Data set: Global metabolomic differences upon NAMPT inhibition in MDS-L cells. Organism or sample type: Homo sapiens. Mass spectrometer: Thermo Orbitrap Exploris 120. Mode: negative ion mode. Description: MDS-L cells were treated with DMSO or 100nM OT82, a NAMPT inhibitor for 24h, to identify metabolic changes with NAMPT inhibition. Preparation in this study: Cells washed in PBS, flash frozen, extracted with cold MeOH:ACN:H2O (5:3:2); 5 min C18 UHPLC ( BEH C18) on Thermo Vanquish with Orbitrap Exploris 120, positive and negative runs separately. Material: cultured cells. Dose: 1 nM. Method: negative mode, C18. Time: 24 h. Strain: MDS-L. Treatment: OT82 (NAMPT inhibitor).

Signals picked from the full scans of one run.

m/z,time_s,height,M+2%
843.594,125,6.2e4,-
119.035,125,5.9e4,-
545.264,125,5.1e4,-
136.892,126,4.2e5,-
332.174,126,1.2e5,-
287.223,126,1.1e5,-
422.151,126,8.4e4,-
346.177,126,7.0e4,-
253.217,126,5.6e4,-
758.919,126,4.9e4,-
168.989,126,4.7e4,-
283.192,126,2.3e5,-
869.611,126,1.1e5,-
384.177,126,6.6e4,-
814.560,126,6.5e4,-
738.508,126,6.5e4,-
349.091,126,6.2e4,-
373.223,126,5.9e4,-
829.578,126,5.6e4,-
385.171,126,5.3e4,-
431.229,126,5.1e4,-
173.082,126,5.0e4,-
229.144,126,2.7e5,-
748.529,126,1.4e5,-
760.513,126,1.0e5,-
786.525,126,9.0e4,-
99.009,126,8.5e4,-
827.600,126,6.6e4,-
850.559,126,5.8e4,-
860.541,126,5.8e4,-
229.108,126,5.2e4,-
299.150,126,5.0e4,-
863.565,127,2.1e5,-
163.076,127,1.2e5,-
343.231,127,9.3e4,-
369.051,127,8.2e4,-
863.480,127,5.9e4,-
345.228,127,5.8e4,-
368.219,127,4.9e4,-
191.108,127,3.2e5,-
